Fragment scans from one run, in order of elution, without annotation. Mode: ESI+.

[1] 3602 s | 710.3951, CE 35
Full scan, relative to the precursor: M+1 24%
265.1375 = 121; 271.3035 = 198; 296.0721 = 112; 452.0896 = 121; 463.1579 = 94; 477.3674 = 131; 493.3048 = 140; 505.3189 = 118; 519.4108 = 107; 524.9568 = 169; 595.4525 = 159; 604.7801 = 284; 607.1221 = 140; 611.6418 = 104; 639.4739 = 122; 649.9296 = 118; 653.1831 = 88; 669.1704 = 207; 673.8959 = 233; 674.9216 = 171; 678.2436 = 127; 692.2664 = 1000

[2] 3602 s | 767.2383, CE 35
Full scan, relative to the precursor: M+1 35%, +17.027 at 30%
271.1851 = 588; 301.2215 = 213; 381.1375 = 232; 387.1978 = 145; 425.1898 = 270; 519.0631 = 970; 520.5179 = 150; 530.4747 = 156; 571.5051 = 365; 575.0472 = 179; 587.3066 = 707; 605.3819 = 1000; 611.2635 = 213; 629.4645 = 151; 650.3072 = 156; 678.5305 = 325; 686.2725 = 190; 700.9792 = 228; 731.2173 = 495; 735.1015 = 156; 748.6848 = 502; 749.3730 = 784

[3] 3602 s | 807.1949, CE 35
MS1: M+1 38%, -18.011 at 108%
271.0909 = 1000; 448.5509 = 84; 473.3423 = 136; 519.1409 = 483; 520.3154 = 107; 521.0013 = 108; 606.4557 = 89; 630.1718 = 108; 644.3417 = 228; 645.1171 = 94; 656.4357 = 233; 709.3619 = 177; 734.2737 = 107; 741.5229 = 163; 742.9207 = 90; 753.2700 = 214; 763.3200 = 399; 771.2232 = 90; 775.6064 = 216; 788.6248 = 286; 789.4025 = 436; 790.4698 = 117

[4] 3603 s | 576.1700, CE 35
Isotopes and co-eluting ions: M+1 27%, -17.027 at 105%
218.0028 = 21; 289.2054 = 25; 298.9044 = 39; 336.2883 = 32; 359.1386 = 52; 394.3815 = 229; 395.0795 = 1000; 397.1448 = 22; 403.4265 = 21; 496.3593 = 23; 501.0201 = 27; 517.3469 = 21; 539.2087 = 26; 540.9936 = 25; 544.7127 = 26; 554.2949 = 46; 557.3837 = 211; 558.4243 = 587; 559.2657 = 122; 562.4379 = 24

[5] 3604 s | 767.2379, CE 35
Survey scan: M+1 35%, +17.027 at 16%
271.0410 = 153; 296.9807 = 112; 301.0623 = 188; 463.2333 = 106; 481.1849 = 93; 519.1712 = 141; 525.2450 = 76; 551.2174 = 76; 574.8080 = 100; 587.3426 = 378; 603.0444 = 123; 605.1974 = 264; 629.0493 = 120; 632.2275 = 191; 633.3757 = 95; 686.1569 = 318; 722.6050 = 90; 723.5480 = 123; 730.2203 = 152; 731.0727 = 152; 748.2474 = 256; 749.3265 = 1000

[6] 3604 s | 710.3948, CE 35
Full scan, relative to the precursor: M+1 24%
313.0812 = 604; 349.1313 = 207; 367.2692 = 190; 436.2385 = 205; 437.0681 = 257; 462.5009 = 209; 481.1348 = 306; 543.1647 = 164; 545.6160 = 628; 548.8559 = 261; 561.6462 = 427; 626.8740 = 162; 629.0860 = 649; 657.6556 = 175; 664.1414 = 252; 666.5287 = 279; 669.3025 = 211; 670.5228 = 460; 674.1649 = 387; 685.0168 = 164; 692.4497 = 1000; 694.9158 = 191

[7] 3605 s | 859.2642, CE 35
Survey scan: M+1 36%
271.0505 = 682; 433.0947 = 69; 519.1085 = 1000; 575.1956 = 29; 611.2497 = 66; 805.2923 = 23; 841.2014 = 49

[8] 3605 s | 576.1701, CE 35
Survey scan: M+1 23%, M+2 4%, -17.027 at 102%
265.2726 = 39; 359.0013 = 43; 366.9724 = 56; 393.7894 = 32; 394.9717 = 1000; 424.9135 = 53; 426.3918 = 58; 444.2936 = 53; 483.0438 = 32; 494.5099 = 49; 514.5372 = 42; 530.1912 = 60; 531.2468 = 57; 532.2944 = 80; 535.4422 = 42; 539.5451 = 62; 541.1528 = 69; 554.6710 = 39; 557.3912 = 204; 558.2356 = 282; 559.1514 = 48; 566.7445 = 43

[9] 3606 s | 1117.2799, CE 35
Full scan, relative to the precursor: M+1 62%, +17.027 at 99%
474.7618 = 174; 563.2264 = 690; 581.3872 = 526; 599.4243 = 326; 641.9111 = 463; 788.4706 = 190; 826.3438 = 225; 869.3932 = 203; 955.1965 = 1000; 1024.3308 = 258; 1027.3618 = 224; 1086.3231 = 207; 1098.7156 = 376

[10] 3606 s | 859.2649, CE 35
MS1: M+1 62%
271.0289 = 708; 313.1612 = 31; 433.0643 = 103; 475.0168 = 21; 519.1481 = 1000; 611.3425 = 64; 841.2443 = 49

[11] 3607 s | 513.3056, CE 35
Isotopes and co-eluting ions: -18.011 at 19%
227.2094 = 55; 237.1382 = 54; 267.1504 = 85; 267.8845 = 47; 269.2472 = 56; 275.0488 = 47; 313.0387 = 121; 347.7554 = 202; 351.2910 = 1000; 367.2607 = 112; 420.3287 = 132; 427.2660 = 51; 431.7971 = 103; 435.2911 = 50; 453.3158 = 63; 463.1092 = 79; 477.5102 = 164; 481.0638 = 121; 483.1470 = 86; 495.4517 = 475; 497.9654 = 78; 503.9836 = 92

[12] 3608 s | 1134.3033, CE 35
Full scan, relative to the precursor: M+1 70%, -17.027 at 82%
515.7334 = 226; 612.8306 = 293; 841.5829 = 229; 971.3364 = 1000; 1102.7136 = 248

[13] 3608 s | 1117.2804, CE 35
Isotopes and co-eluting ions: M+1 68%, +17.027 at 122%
617.2686 = 1000; 666.7515 = 287; 732.5822 = 175; 766.8419 = 135; 789.2931 = 368; 794.9191 = 289; 881.7614 = 175; 953.3506 = 115; 954.7079 = 94; 1057.4425 = 135; 1084.0697 = 741; 1098.3953 = 961

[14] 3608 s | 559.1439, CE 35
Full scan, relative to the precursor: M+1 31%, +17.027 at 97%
177.9049 = 173; 203.1569 = 241; 239.0446 = 183; 257.7256 = 166; 347.2098 = 147; 369.2062 = 143; 389.0552 = 386; 395.0593 = 341; 396.3796 = 184; 397.7936 = 347; 410.6763 = 172; 427.4493 = 366; 477.9893 = 893; 479.0312 = 954; 514.3395 = 239; 516.4529 = 242; 518.9441 = 294; 523.7733 = 241; 524.7609 = 249; 541.3249 = 506; 542.4224 = 1000; 543.4758 = 380

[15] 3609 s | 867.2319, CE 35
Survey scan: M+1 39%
395.2628 = 689; 435.0693 = 344; 553.7122 = 429; 558.5986 = 665; 587.3264 = 708; 597.4604 = 452; 606.8032 = 1000; 619.3093 = 819; 675.1887 = 300; 678.5424 = 453; 686.0092 = 527; 704.3760 = 589; 732.3940 = 460; 733.2259 = 300; 761.2598 = 880; 774.1261 = 299; 813.4035 = 393; 820.8478 = 408; 830.3881 = 619; 839.5546 = 508; 848.5916 = 437; 849.6028 = 323

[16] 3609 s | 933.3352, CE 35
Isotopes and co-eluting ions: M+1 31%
271.1256 = 351; 307.1800 = 40; 313.1173 = 57; 348.9963 = 36; 361.3976 = 39; 379.2109 = 32; 397.4227 = 22; 432.8998 = 57; 519.0362 = 1000; 519.6926 = 32; 542.4354 = 26; 631.3276 = 25; 632.8309 = 24; 645.4022 = 22; 649.3092 = 89; 667.3683 = 61; 685.1066 = 220; 771.0607 = 38; 852.2038 = 41; 879.3441 = 24; 897.2287 = 27; 915.1431 = 199

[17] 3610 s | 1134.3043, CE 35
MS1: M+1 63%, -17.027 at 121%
589.4763 = 239; 715.3493 = 878; 810.4836 = 393; 861.5245 = 281; 993.2421 = 1000; 1003.6459 = 511; 1030.2654 = 196; 1115.3236 = 518; 1116.3196 = 238

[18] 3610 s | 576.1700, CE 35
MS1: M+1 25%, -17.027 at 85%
172.9765 = 130; 192.9866 = 222; 254.2683 = 116; 261.3152 = 110; 264.8869 = 261; 273.0412 = 137; 281.0476 = 191; 369.0714 = 247; 372.7585 = 107; 395.1353 = 472; 396.0300 = 717; 430.0443 = 174; 445.4531 = 146; 472.2805 = 146; 517.3236 = 172; 532.7374 = 106; 534.3160 = 152; 541.1652 = 213; 544.1908 = 158; 558.2784 = 411; 558.9819 = 1000; 559.9711 = 534

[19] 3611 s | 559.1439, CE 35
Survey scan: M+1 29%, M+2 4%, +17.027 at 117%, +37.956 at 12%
249.2030 = 115; 305.1941 = 120; 337.8920 = 112; 347.3789 = 235; 358.2324 = 128; 408.2290 = 147; 478.0713 = 565; 479.0577 = 462; 485.9214 = 163; 489.8478 = 183; 498.7099 = 332; 501.3908 = 132; 517.4584 = 191; 518.9789 = 225; 523.2969 = 261; 525.2205 = 159; 527.2056 = 151; 527.9681 = 111; 541.3629 = 439; 542.2449 = 1000; 543.1156 = 185; 550.9728 = 261

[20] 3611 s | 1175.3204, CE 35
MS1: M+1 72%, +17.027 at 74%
737.6875 = 311; 742.9708 = 1000; 803.2267 = 280; 833.4133 = 558; 865.0352 = 518; 874.3503 = 896; 883.4102 = 435; 1010.9011 = 496; 1012.3419 = 893; 1157.4177 = 311

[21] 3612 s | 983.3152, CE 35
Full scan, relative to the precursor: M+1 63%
313.1312 = 68; 349.1801 = 20; 385.2121 = 36; 403.3223 = 43; 433.2149 = 67; 519.1428 = 1000; 548.9341 = 21; 615.1349 = 23; 717.5300 = 24; 735.2134 = 281; 782.9780 = 24; 819.2112 = 34; 949.8362 = 56; 965.2036 = 64

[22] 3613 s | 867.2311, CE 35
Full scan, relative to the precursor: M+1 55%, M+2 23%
341.0878 = 288; 398.1019 = 228; 425.4795 = 598; 435.4008 = 267; 601.2833 = 331; 617.4007 = 581; 618.4296 = 267; 619.3739 = 266; 663.3660 = 652; 691.6182 = 196; 704.6522 = 214; 731.9151 = 163; 736.8362 = 467; 789.4744 = 355; 817.0344 = 527; 821.4391 = 161; 822.1038 = 214; 835.3907 = 1000; 849.5875 = 179; 850.2921 = 597

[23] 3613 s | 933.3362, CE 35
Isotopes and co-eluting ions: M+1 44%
271.0906 = 212; 313.0800 = 54; 349.1924 = 61; 366.8847 = 32; 433.1068 = 31; 465.3234 = 23; 507.3390 = 24; 519.1094 = 1000; 560.9237 = 22; 597.3119 = 47; 645.1819 = 23; 667.3162 = 183; 685.1801 = 236; 709.2849 = 29; 770.3024 = 21; 847.3464 = 21; 915.3049 = 83

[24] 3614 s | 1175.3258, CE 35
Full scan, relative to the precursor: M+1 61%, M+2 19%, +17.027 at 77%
495.2778 = 142; 558.9910 = 199; 616.9515 = 328; 686.4208 = 120; 736.4561 = 235; 828.8445 = 237; 845.9541 = 741; 883.7103 = 548; 924.6395 = 1000; 979.6021 = 186; 1011.1538 = 106; 1013.0005 = 173; 1131.3766 = 183

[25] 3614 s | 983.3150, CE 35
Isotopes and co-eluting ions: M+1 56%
313.0982 = 27; 349.2361 = 27; 385.0845 = 32; 403.1652 = 36; 433.1765 = 51; 519.1732 = 1000; 717.4633 = 23; 735.1482 = 107; 819.2620 = 27; 965.0797 = 55

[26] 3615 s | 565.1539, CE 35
263.0482 = 50; 271.1369 = 1000; 402.2476 = 189; 402.9313 = 212; 433.0756 = 484; 482.9624 = 121; 483.8535 = 54; 529.1601 = 38; 547.3864 = 37

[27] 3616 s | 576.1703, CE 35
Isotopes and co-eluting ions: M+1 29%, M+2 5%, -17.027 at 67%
179.0128 = 129; 190.8466 = 247; 193.0728 = 176; 231.1179 = 147; 235.2082 = 221; 249.2627 = 149; 312.3168 = 315; 320.3405 = 145; 367.0947 = 170; 369.0477 = 259; 376.0399 = 229; 395.1404 = 518; 396.1554 = 715; 406.9273 = 166; 486.7377 = 246; 490.2703 = 139; 531.5230 = 126; 533.3084 = 344; 534.2617 = 201; 541.2670 = 190; 558.9254 = 1000; 559.5287 = 672

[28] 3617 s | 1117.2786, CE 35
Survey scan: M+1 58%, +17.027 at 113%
632.2267 = 939; 757.5144 = 675; 776.0352 = 337; 832.4564 = 543; 927.5134 = 734; 937.0328 = 338; 946.6394 = 1000; 1074.1792 = 341; 1099.7399 = 400

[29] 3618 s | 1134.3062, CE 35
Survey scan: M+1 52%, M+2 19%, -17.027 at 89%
707.0525 = 944; 972.7648 = 747; 1017.4346 = 569; 1085.3528 = 639; 1106.7603 = 1000

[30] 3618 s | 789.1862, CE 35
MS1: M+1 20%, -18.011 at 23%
270.9743 = 133; 272.2691 = 70; 289.0417 = 82; 395.0180 = 211; 425.1224 = 60; 427.4695 = 78; 442.9438 = 72; 469.2214 = 76; 486.3366 = 94; 541.0181 = 156; 558.7390 = 83; 559.3600 = 136; 577.1351 = 1000; 626.4083 = 128; 627.3605 = 77; 738.0931 = 75; 745.4653 = 344; 753.1020 = 77; 757.3624 = 169; 761.7322 = 66; 770.6028 = 219; 771.2680 = 393

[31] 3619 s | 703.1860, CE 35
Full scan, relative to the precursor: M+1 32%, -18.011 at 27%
293.1862 = 98; 311.2257 = 105; 349.3050 = 72; 373.3912 = 104; 395.2285 = 123; 401.2916 = 72; 445.3865 = 70; 449.4471 = 59; 455.2828 = 68; 491.0216 = 1000; 540.7359 = 212; 541.4467 = 65; 569.4108 = 180; 613.1415 = 61; 615.4329 = 59; 622.0120 = 112; 640.3133 = 61; 645.2870 = 58; 659.4464 = 53; 667.1027 = 94; 671.8028 = 69; 685.3220 = 179

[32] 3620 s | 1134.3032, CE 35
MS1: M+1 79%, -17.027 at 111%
643.1091 = 1000; 704.7502 = 337; 972.6840 = 282; 980.2272 = 767; 990.4062 = 259; 1080.4314 = 305; 1117.6172 = 586

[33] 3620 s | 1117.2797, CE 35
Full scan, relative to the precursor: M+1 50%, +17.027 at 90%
617.2891 = 366; 618.1168 = 233; 706.5029 = 515; 956.0392 = 328; 1058.7590 = 464; 1081.5216 = 478; 1099.3180 = 1000

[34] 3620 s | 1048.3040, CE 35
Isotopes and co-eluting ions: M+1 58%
345.3083 = 270; 716.2245 = 260; 738.7791 = 176; 810.2904 = 203; 886.2078 = 176; 888.2694 = 270; 924.3848 = 173; 986.9700 = 178; 989.7594 = 178; 1004.4656 = 480; 1012.6707 = 164; 1019.7642 = 176; 1030.1912 = 1000

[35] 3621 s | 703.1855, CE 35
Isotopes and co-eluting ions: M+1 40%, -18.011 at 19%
380.1851 = 56; 395.2059 = 294; 400.2953 = 65; 429.4991 = 98; 455.0633 = 118; 457.4126 = 79; 472.4802 = 47; 491.0714 = 1000; 506.2012 = 52; 513.3574 = 95; 523.2020 = 61; 540.4971 = 163; 541.1226 = 68; 550.2392 = 67; 554.5351 = 99; 566.2939 = 48; 641.4445 = 59; 644.9041 = 68; 665.1509 = 76; 684.1053 = 113; 684.9205 = 160; 685.5807 = 301

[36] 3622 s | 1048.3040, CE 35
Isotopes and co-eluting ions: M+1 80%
406.9221 = 663; 434.2321 = 243; 638.5319 = 1000; 866.3206 = 344; 886.8984 = 521; 893.4893 = 323; 985.3383 = 323; 994.1829 = 263; 1029.6697 = 404

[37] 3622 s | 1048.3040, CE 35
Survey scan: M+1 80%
476.6837 = 174; 559.3580 = 149; 764.7510 = 161; 842.3701 = 210; 863.4955 = 198; 869.5673 = 403; 886.3733 = 1000; 893.3546 = 161; 914.5846 = 394; 986.5510 = 329; 1019.3970 = 368; 1031.3278 = 124

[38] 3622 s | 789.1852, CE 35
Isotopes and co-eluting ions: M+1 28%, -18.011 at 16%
328.9498 = 67; 377.0297 = 108; 395.1321 = 301; 448.8490 = 82; 509.3015 = 111; 541.3769 = 93; 558.6343 = 65; 559.3525 = 162; 577.0213 = 1000; 582.1578 = 78; 597.2625 = 62; 608.4480 = 89; 624.9966 = 72; 727.6105 = 142; 740.4150 = 74; 743.1183 = 80; 744.0873 = 67; 745.3715 = 275; 753.0628 = 85; 770.3222 = 80; 771.1459 = 282; 771.9169 = 87

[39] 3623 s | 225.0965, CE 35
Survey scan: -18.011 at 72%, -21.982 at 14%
105.0202 = 109; 115.0205 = 30; 123.1300 = 42; 126.8268 = 39; 137.0336 = 41; 139.1292 = 26; 146.8425 = 126; 151.1490 = 33; 165.0349 = 125; 179.1382 = 120; 180.9865 = 62; 183.2089 = 262; 183.9757 = 302; 189.1899 = 106; 192.8475 = 48; 194.9064 = 48; 197.2403 = 85; 206.9691 = 1000; 208.0861 = 127; 209.0942 = 500; 210.0434 = 38; 210.9824 = 50

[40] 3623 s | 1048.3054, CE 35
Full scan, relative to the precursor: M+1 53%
681.4816 = 70; 742.1575 = 69; 800.2893 = 82; 867.4380 = 75; 868.2184 = 75; 868.8810 = 161; 884.9918 = 303; 885.8813 = 1000; 886.5272 = 149; 901.3335 = 96; 909.4918 = 89; 913.7117 = 254; 924.4890 = 69; 1003.5731 = 316; 1012.6296 = 107

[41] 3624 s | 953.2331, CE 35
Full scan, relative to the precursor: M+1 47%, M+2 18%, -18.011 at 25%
394.3691 = 177; 485.4260 = 348; 557.9337 = 662; 593.4457 = 430; 609.3459 = 425; 647.5894 = 178; 652.4460 = 366; 668.9940 = 627; 669.7408 = 336; 675.4078 = 394; 718.2485 = 435; 733.8356 = 255; 759.4348 = 601; 763.4626 = 1000; 772.2367 = 237; 783.2105 = 254; 790.5565 = 468; 791.3842 = 723; 867.5636 = 352; 935.0281 = 567

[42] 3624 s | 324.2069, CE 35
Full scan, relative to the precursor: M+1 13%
212.1058 = 24; 268.1847 = 1000

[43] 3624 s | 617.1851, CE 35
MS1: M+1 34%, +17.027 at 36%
267.1487 = 144; 293.1056 = 102; 390.2718 = 309; 400.2783 = 162; 402.3565 = 414; 416.2482 = 629; 428.1895 = 436; 434.2018 = 256; 446.1182 = 467; 452.1453 = 125; 464.1730 = 850; 527.3793 = 346; 553.2619 = 157; 555.3075 = 301; 563.2924 = 189; 573.2870 = 674; 581.3305 = 462; 583.2440 = 754; 584.1647 = 104; 585.3721 = 111; 589.1912 = 236; 599.1039 = 1000

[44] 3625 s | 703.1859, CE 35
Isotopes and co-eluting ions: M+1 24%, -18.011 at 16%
207.0905 = 179; 395.3710 = 278; 402.0981 = 164; 420.1846 = 125; 454.6970 = 151; 456.2356 = 214; 491.4516 = 216; 492.3344 = 284; 513.4457 = 123; 539.7957 = 177; 541.1561 = 152; 542.2971 = 151; 560.6213 = 156; 566.3247 = 329; 570.3642 = 188; 613.3305 = 149; 632.1098 = 213; 640.3223 = 162; 658.5027 = 159; 660.2763 = 239; 685.3275 = 1000; 686.2119 = 341

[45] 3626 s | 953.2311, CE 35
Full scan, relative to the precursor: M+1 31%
317.1953 = 166; 377.0964 = 152; 558.2739 = 179; 573.4329 = 267; 589.1974 = 201; 596.2678 = 179; 627.4025 = 205; 652.7045 = 238; 701.5046 = 858; 703.0314 = 191; 705.4537 = 323; 709.2087 = 188; 760.5173 = 295; 772.5872 = 166; 790.3024 = 1000; 791.6744 = 358; 805.1417 = 229; 873.4382 = 267; 880.4135 = 487; 920.3823 = 191; 925.8652 = 317; 935.1081 = 407

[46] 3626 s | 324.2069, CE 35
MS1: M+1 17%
212.1499 = 35; 268.1143 = 1000

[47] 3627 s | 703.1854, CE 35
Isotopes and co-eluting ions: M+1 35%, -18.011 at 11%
260.7625 = 153; 266.1155 = 401; 291.0945 = 197; 332.2621 = 141; 375.1821 = 146; 433.0021 = 222; 491.1509 = 286; 492.3514 = 433; 495.2532 = 142; 526.3820 = 181; 527.4035 = 357; 532.4007 = 280; 538.3091 = 170; 541.7515 = 198; 558.8669 = 141; 648.8918 = 147; 667.7098 = 274; 679.8896 = 222; 685.6545 = 242; 686.3773 = 1000; 687.6513 = 184; 695.3239 = 233

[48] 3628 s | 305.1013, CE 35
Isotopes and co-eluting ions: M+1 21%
202.9925 = 1000

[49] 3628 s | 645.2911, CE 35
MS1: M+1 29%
300.9599 = 23; 399.0457 = 21; 448.2755 = 23; 490.3265 = 46; 492.3307 = 21; 522.1866 = 73; 595.4234 = 29; 613.2875 = 1000

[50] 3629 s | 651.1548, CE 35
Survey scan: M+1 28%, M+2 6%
271.0878 = 997; 272.1315 = 967; 404.2543 = 40; 433.0928 = 41; 434.1492 = 76; 476.1856 = 47; 502.2284 = 28; 519.0342 = 275; 520.1263 = 1000; 566.0807 = 121; 608.3138 = 20; 634.2119 = 27

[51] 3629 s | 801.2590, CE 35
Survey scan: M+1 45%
271.0812 = 500; 283.1901 = 62; 286.3238 = 116; 301.0619 = 1000; 403.2092 = 154; 421.3973 = 133; 432.8721 = 77; 438.3255 = 36; 486.9847 = 85; 504.7495 = 71; 520.3886 = 40; 532.2780 = 65; 651.0776 = 64; 653.3077 = 119; 669.3365 = 70; 723.2914 = 49; 748.4193 = 42; 758.3223 = 42; 774.3408 = 85; 780.9190 = 62; 782.5537 = 179; 783.3494 = 594

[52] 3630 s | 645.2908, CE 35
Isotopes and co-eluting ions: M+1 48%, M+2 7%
448.1910 = 27; 490.2426 = 42; 522.1921 = 79; 595.2889 = 26; 613.2360 = 1000

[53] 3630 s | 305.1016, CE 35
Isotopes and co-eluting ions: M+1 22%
202.9642 = 1000

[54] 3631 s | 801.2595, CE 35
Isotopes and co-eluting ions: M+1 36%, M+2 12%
268.0340 = 94; 271.1671 = 444; 285.9969 = 214; 287.2829 = 123; 301.1085 = 1000; 403.3027 = 198; 419.4482 = 95; 421.1188 = 329; 433.2211 = 78; 463.2524 = 104; 471.3328 = 59; 595.1596 = 99; 621.2914 = 55; 633.4741 = 71; 638.9451 = 89; 651.0984 = 329; 666.2775 = 55; 669.1431 = 207; 739.1398 = 63; 746.9852 = 75; 782.6288 = 435; 783.2831 = 850

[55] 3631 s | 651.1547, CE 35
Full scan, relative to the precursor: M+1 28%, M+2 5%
270.9937 = 1000; 272.0546 = 934; 403.2591 = 28; 404.0905 = 46; 434.0782 = 66; 475.2776 = 43; 476.0216 = 30; 519.2679 = 408; 520.1492 = 823; 566.0693 = 114; 634.2670 = 43

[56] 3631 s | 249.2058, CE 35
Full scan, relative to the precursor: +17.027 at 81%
100.9272 = 51; 117.0033 = 112; 156.1663 = 27; 172.9726 = 1000; 189.0779 = 50; 191.0552 = 24; 193.0626 = 32; 203.0477 = 36; 207.1102 = 20; 213.0304 = 26; 230.9892 = 212

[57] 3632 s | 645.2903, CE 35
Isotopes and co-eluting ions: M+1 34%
449.1124 = 21; 491.2179 = 22; 523.3296 = 51; 596.2582 = 43; 614.1373 = 1000

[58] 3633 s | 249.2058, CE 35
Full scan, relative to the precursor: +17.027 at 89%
100.9085 = 87; 114.9375 = 351; 116.9412 = 178; 172.9978 = 1000; 174.9268 = 142; 186.9666 = 23; 191.0650 = 30; 193.0913 = 33; 203.1202 = 53; 205.0706 = 26; 220.9986 = 21; 231.0217 = 223

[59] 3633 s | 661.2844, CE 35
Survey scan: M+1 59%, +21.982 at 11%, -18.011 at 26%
203.9978 = 25; 325.2251 = 55; 357.0335 = 44; 463.9453 = 22; 476.0469 = 46; 494.1948 = 20; 496.2050 = 89; 506.3054 = 67; 508.2402 = 121; 522.3592 = 43; 524.5379 = 26; 526.4976 = 33; 537.5954 = 82; 538.2484 = 579; 579.8167 = 23; 585.1498 = 91; 611.2175 = 123; 629.1065 = 1000; 643.3116 = 348

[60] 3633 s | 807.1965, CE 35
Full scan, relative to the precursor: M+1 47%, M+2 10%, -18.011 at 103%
271.0864 = 502; 286.3382 = 226; 339.1327 = 219; 357.3018 = 119; 391.3342 = 229; 419.1593 = 253; 468.9868 = 192; 518.8550 = 330; 525.1326 = 234; 541.2798 = 253; 577.1301 = 1000; 594.9050 = 261; 629.9420 = 166; 665.3953 = 140; 674.9714 = 285; 692.6347 = 113; 725.6514 = 213; 751.0733 = 221; 765.5148 = 117; 787.7459 = 135; 788.6760 = 635; 789.2845 = 220

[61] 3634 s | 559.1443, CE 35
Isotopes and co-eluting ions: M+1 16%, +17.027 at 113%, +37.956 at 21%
272.0907 = 92; 272.9626 = 116; 311.1304 = 416; 347.1966 = 149; 390.3198 = 285; 395.1153 = 326; 429.3845 = 204; 471.1233 = 95; 476.0746 = 176; 477.5366 = 806; 478.3568 = 163; 486.5549 = 171; 499.1100 = 150; 502.3209 = 148; 509.2773 = 135; 513.4551 = 98; 517.4179 = 99; 524.2225 = 102; 528.1872 = 108; 531.4233 = 250; 540.2335 = 239; 541.1970 = 1000

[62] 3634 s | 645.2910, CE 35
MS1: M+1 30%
449.2391 = 26; 491.1155 = 41; 493.4013 = 24; 522.2234 = 30; 523.1946 = 73; 596.2662 = 40; 613.7598 = 353; 614.3674 = 1000

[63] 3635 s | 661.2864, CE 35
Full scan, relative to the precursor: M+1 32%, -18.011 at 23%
271.2041 = 26; 303.1679 = 53; 325.1686 = 57; 357.1686 = 94; 359.2244 = 24; 464.1270 = 71; 476.4677 = 33; 496.1490 = 153; 506.2659 = 54; 508.2473 = 194; 518.1271 = 22; 526.0443 = 54; 538.1110 = 633; 585.2969 = 120; 611.1885 = 118; 628.6662 = 95; 629.3445 = 1000; 643.2402 = 432

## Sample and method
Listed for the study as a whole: Petroselinum crispum, blank sample
Mass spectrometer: LTQ-FT (Thermo Fisher Scientific)
This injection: treatment: greenhouse grown, 34S labeled; cultivar: Paramount; tissue: shoot; organism: Petroselinum crispum
Dataset: LC-MS analysis of parsley
Accession: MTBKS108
